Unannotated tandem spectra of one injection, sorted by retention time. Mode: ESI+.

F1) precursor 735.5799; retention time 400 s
# m/z,Height
135.1158,11.8
149.1326,20.0
163.1477,13.2
177.1621,11.5
181.1217,6.2
195.1391,16.7
205.1579,7.2
209.1539,12.5
223.1690,6.7
231.2076,6.8
245.2259,6.5
249.1841,13.8
263.2011,12.6
277.2173,6.9
323.2727,27.6
341.2843,23.7
359.2943,100.0
360.2970,27.9

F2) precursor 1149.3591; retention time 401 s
# m/z,Height
163.1464,4.9
195.1373,5.0
263.1990,4.3
341.2843,10.5
357.2780,10.3
359.2939,100.0
360.2976,21.9
399.2870,54.5
400.2908,11.5
557.4127,4.6
736.5532,4.5
755.5280,35.4
756.5318,16.9
757.5381,5.0
773.5424,16.9
774.5413,10.4
791.5500,5.3
1113.8204,5.0

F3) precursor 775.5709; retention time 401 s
# m/z,Height
359.2943,12.7
360.2994,2.5
399.2870,100.0
400.2896,29.5
401.2897,3.1
415.2529,2.5
433.2668,4.1
755.5227,2.8

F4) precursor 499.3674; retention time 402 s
# m/z,Height
98.9812,7.6
100.0385,5.7
155.0125,15.3
156.0604,9.1
161.1297,4.1
184.0717,8.7
397.2302,6.3
415.2542,25.4
433.2621,64.8
434.2670,7.2
451.2750,100.0
452.2782,11.7
469.3643,69.4
470.3613,19.9
474.2893,8.1
496.3496,8.2
497.2881,5.9
497.3559,19.0

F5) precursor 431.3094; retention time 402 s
# m/z,Height
133.0997,34.5
147.1164,31.2
149.0948,44.3
151.0746,64.0
173.1320,54.2
179.0368,34.8
187.1466,58.0
191.1077,24.9
241.1970,22.9
255.2120,79.3
271.2061,24.4
273.2213,79.3
281.2262,38.2
299.2364,100.0
317.2457,22.3
395.2948,38.9
413.3008,43.7
429.3174,56.4

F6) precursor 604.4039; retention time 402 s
# m/z,Height
121.0977,10.7
137.1312,10.6
156.0484,86.5
173.0744,17.9
184.0427,61.0
185.0424,12.7
201.0683,26.5
229.1545,100.0
269.1336,14.9
315.1366,9.3
332.1645,19.9
359.2935,23.3
397.2459,7.0
415.2501,39.5
416.2570,9.2
433.2676,39.7
434.2646,10.8
451.2734,11.0

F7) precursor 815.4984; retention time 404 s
# m/z,Height
155.0707,32.6
184.0724,38.4
221.1234,28.0
357.2810,51.5
400.3167,30.3
413.2430,27.7
425.2530,38.4
429.3174,78.2
430.3184,100.0
433.3274,39.1
443.3609,36.8
445.2734,29.6
470.3333,33.9
471.3504,62.5
492.3968,28.0
533.3200,37.1
552.5269,48.8
553.5417,32.3

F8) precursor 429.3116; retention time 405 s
# m/z,Height
107.0848,29.4
115.0356,50.8
133.0998,28.6
145.1019,24.8
147.1162,35.3
149.0954,90.7
151.0744,100.0
161.1326,47.6
173.1315,36.6
187.1483,32.8
251.1803,25.8
269.1896,38.3
273.2212,26.8
281.2242,34.3
287.1992,42.8
299.2380,66.3
395.2913,33.5
413.3048,30.7

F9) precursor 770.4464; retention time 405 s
# m/z,Height
145.0603,100.0
274.1062,18.4
327.1010,21.1
429.3211,75.0
430.3282,18.8
445.3654,36.5
461.3470,20.4
471.3378,17.5
472.3486,18.6
485.3516,16.5
486.3492,18.2
503.3602,47.1
520.3843,27.5
623.4069,82.3
624.4186,33.2
677.4123,25.0
752.4464,27.4
753.4644,20.9

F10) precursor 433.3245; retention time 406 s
# m/z,Height
121.0998,6.1
133.1007,6.1
145.1011,14.0
147.1170,23.7
151.0741,5.4
159.1166,16.6
161.1324,34.7
173.1337,9.0
251.1811,7.7
255.2106,96.0
256.2145,22.7
269.1906,8.3
273.2211,100.0
274.2243,25.8
287.2015,5.7
289.2170,6.8
415.3220,12.9
433.3293,5.9

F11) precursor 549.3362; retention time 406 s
# m/z,Height
180.1007,16.8
229.1683,4.7
255.1485,2.2
257.1650,100.0
258.1691,18.6
422.2443,5.4

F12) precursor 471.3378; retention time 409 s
# m/z,Height
95.0845,6.0
107.0848,6.5
121.0624,6.7
133.1008,4.7
135.1190,4.9
165.0919,23.1
172.0545,4.4
173.1011,4.9
177.0960,5.8
187.1516,5.8
199.1493,4.4
201.0891,6.5
209.0710,4.7
271.1514,5.2
321.2774,19.8
322.2790,10.9
407.2162,4.7
471.3447,100.0

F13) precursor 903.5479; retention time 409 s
# m/z,Height
123.0429,10.4
177.1095,14.5
199.0915,10.7
257.2327,10.4
291.2397,11.8
429.3165,22.6
431.2730,10.6
454.2497,12.6
455.2817,10.8
455.3228,19.9
456.3157,13.6
457.3156,14.5
470.3296,14.9
471.3404,100.0
472.3587,18.6
475.2104,12.1
475.3409,10.6
749.7880,10.3

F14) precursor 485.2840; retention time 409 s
# m/z,Height
98.9830,66.3
109.1032,27.0
136.0800,19.4
155.0114,100.0
160.0814,25.4
171.0765,25.4
173.0124,21.1
177.1235,24.7
232.0888,19.8
233.0706,19.0
247.2081,35.8
272.1598,20.3
316.1805,22.1
337.2677,23.1
407.2090,22.7
482.7773,41.9
483.3017,29.0
485.2908,52.3

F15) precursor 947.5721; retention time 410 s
# m/z,Height
214.1148,24.6
299.0710,26.1
325.1628,23.5
341.2846,27.8
470.3371,35.4
471.3423,98.8
473.2887,34.2
479.2469,25.5
479.3037,29.6
487.3369,25.5
497.3251,100.0
498.3091,24.4
499.3378,53.9
500.3556,25.2
501.3142,30.4
501.3588,46.4
513.3224,33.9
515.2806,26.9

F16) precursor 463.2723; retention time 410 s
# m/z,Height
127.0363,7.0
149.0955,100.0
149.1344,8.2
150.0996,13.2
151.0744,26.2
161.1319,8.6
163.0715,6.8
165.0871,16.5
177.0894,7.1
191.1043,10.3
203.1055,6.4
205.0909,6.4
205.1206,9.2
375.1895,8.9
401.2842,10.6
403.2434,6.9
407.2137,6.1
451.2379,7.4

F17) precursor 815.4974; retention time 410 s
# m/z,Height
184.0747,69.3
217.1195,32.3
292.2342,35.5
313.2641,29.7
319.2191,29.7
381.1606,28.4
399.3298,33.2
429.3158,33.9
441.3137,30.3
471.3485,100.0
472.3574,29.1
507.2784,29.1
552.5347,62.0
553.5399,57.5
554.5589,30.7
622.0375,35.5
813.4969,39.3
813.5419,39.6

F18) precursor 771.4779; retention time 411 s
# m/z,Height
137.0612,1.5
145.0639,1.3
151.0715,1.2
167.0676,1.1
181.0547,1.3
184.0764,2.2
311.1263,1.2
397.2722,3.8
398.2702,2.6
415.2831,2.2
473.2931,2.5
473.3510,1.4
520.3828,2.3
578.4171,1.1
623.4033,4.1
752.4688,1.1
769.4802,1.1
771.4885,100.0

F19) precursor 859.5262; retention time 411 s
# m/z,Height
341.3016,100.0

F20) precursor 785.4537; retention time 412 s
# m/z,Height
168.1055,1.9
180.1018,2.1
184.0719,33.6
185.0759,3.4
205.1079,1.7
240.0312,1.4
258.0966,1.5
295.1505,1.4
303.1894,1.8
351.2108,1.6
353.1876,1.7
435.1602,1.4
455.3224,2.0
471.3463,1.6
727.4692,2.0
783.3159,1.8
785.4644,100.0

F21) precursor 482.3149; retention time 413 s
# m/z,Height
81.0698,2.5
95.0850,4.2
98.9835,4.8
123.1177,2.0
137.1309,2.4
155.0094,4.9
173.0202,3.3
187.1483,2.5
191.1769,2.1
216.0648,2.7
233.1570,2.3
310.3101,20.7
311.3097,3.0
341.3044,100.0
342.3087,22.6
343.3102,3.1

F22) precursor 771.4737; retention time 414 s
# m/z,Height
339.2747,4.8
357.2797,7.4
359.2899,4.7
397.2705,100.0
398.2748,27.6
399.2791,4.1
449.2625,6.7
608.4172,3.9

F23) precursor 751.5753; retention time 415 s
# m/z,Height
135.1162,4.0
147.1160,4.4
149.1313,3.7
161.1318,9.5
175.1474,5.0
195.1372,4.4
201.1634,3.5
207.1386,3.8
215.1791,3.0
235.1687,3.2
321.2563,4.7
339.2680,28.1
340.2724,8.0
357.2784,100.0
358.2823,29.4
359.2905,8.8
375.2885,22.0
376.2904,7.4

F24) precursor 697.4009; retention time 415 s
# m/z,Height
123.0468,13.2
155.0655,13.1
204.1053,15.8
319.2303,19.7
320.2243,13.7
321.2342,14.7
323.2546,76.8
324.2553,18.6
397.2661,20.5
524.5098,16.5
611.2973,12.2
639.4086,100.0
640.4140,23.1
694.4609,13.2

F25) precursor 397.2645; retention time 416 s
# m/z,Height
95.0837,8.7
107.0854,10.6
109.1011,6.6
119.0852,5.3
121.0627,5.0
135.1184,4.7
145.0981,6.4
147.1168,6.3
149.1320,5.1
161.0984,9.0
161.1326,5.6
173.1268,5.8
177.0905,5.6
189.1611,7.1
223.0930,5.0
251.0876,4.9
395.3535,5.2
397.2703,100.0

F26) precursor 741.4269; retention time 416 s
# m/z,Height
369.2609,31.5
579.3387,33.4
683.4348,100.0
684.4348,46.2

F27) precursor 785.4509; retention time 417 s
# m/z,Height
184.0719,43.7
339.2738,2.2
353.1528,2.3
357.2825,4.7
358.2821,3.5
397.2663,11.0
398.2701,2.3
411.2574,2.7
413.2374,12.0
414.2420,2.2
431.2480,25.3
432.2398,2.7
447.2230,2.9
449.2596,100.0
450.2591,14.7
451.2649,2.8
455.3043,2.2
727.4590,4.3

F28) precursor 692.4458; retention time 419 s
# m/z,Height
103.0377,84.7
133.0829,32.5
147.0665,28.3
165.0904,26.4
175.0898,11.1
177.1136,20.9
191.1030,17.8
207.1228,10.2
209.1120,16.7
219.1245,11.3
235.1168,21.3
247.2058,100.0
248.2071,27.3
291.2347,79.7
292.2355,12.3
319.2209,21.9
335.2569,14.0
449.2550,14.9

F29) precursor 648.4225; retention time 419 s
# m/z,Height
103.0373,70.8
121.0643,21.0
131.0701,12.5
133.0851,15.9
135.0740,13.0
147.0658,16.6
149.0942,10.2
165.0883,21.0
175.0987,15.4
177.1077,12.7
179.1014,11.0
191.1102,13.7
209.1128,10.1
247.2058,69.9
248.2081,15.1
291.2312,100.0
292.2340,23.3
648.4282,23.5

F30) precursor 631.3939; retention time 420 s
# m/z,Height
103.0374,71.3
103.0692,13.8
121.0632,16.0
131.0693,18.6
135.0787,22.3
136.0834,8.8
147.0800,28.2
159.1166,11.2
177.1289,10.8
190.9566,8.9
209.1122,12.7
247.2055,100.0
248.2139,13.3
291.2265,49.8
292.2360,16.8
293.2380,10.5
460.2679,8.8
628.3232,11.2

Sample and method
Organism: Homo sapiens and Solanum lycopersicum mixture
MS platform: maXis
Material: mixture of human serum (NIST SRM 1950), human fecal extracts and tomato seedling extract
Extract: 70/30 methanol/water, SPE Oasis HLB
Serum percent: 0
Study: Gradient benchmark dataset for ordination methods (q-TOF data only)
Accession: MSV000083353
